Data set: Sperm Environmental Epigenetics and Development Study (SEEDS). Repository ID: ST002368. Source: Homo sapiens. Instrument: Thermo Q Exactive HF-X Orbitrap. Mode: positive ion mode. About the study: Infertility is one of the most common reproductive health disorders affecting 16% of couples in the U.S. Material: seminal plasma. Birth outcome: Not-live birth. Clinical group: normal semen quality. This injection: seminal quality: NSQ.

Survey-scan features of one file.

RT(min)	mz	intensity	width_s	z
2.75	410.4376	7.6e6	4	-
2.75	346.9353	6.1e6	6	-
2.75	184.0605	5.1e6	4	-
2.75	546.5806	4.8e6	4	3
2.75	166.0500	7.2e5	4	-
2.75	123.0806	6.7e5	65	-
2.75	154.9649	6.7e5	76	-
2.75	228.1230	6.0e5	7	-
2.78	163.9767	1.7e7	13	-
2.78	132.9583	1.6e7	17	-
2.78	150.9690	1.5e7	36	-
2.78	102.9703	1.3e7	10	-
2.78	361.1715	1.0e7	4	-
2.78	84.9598	9.9e6	34	-
2.78	153.0601	9.6e6	4	-
2.78	790.3584	6.8e6	4	-
2.78	264.1440	5.7e6	10	1
2.78	386.6771	4.5e6	5	-
2.78	414.6559	3.9e6	4	-
2.78	406.6734	3.9e6	5	2
2.78	246.1336	3.4e6	10	1
2.78	276.7730	2.4e6	7	-
2.78	106.0495	1.6e6	19	-
2.78	149.0027	1.6e6	250	-
2.78	98.9188	1.6e6	4	-
2.78	282.0971	1.5e6	4	-
2.78	390.1983	8.7e5	7	-
2.80	134.9966	9.9e6	34	-
2.80	120.9809	8.4e6	35	-
2.82	542.6113	6.0e6	4	-
2.82	185.6626	3.2e6	9	2
2.82	147.0765	1.3e6	6	-
2.82	370.3176	1.3e6	10	-
2.85	230.1387	3.9e6	4	-
2.85	115.0391	2.9e6	7	-
2.85	505.2201	1.1e6	21	-
2.87	260.1492	8.8e6	6	-
2.87	238.1474	8.4e6	6	-
2.87	410.1932	5.2e6	4	-
2.87	410.4441	3.8e6	6	-
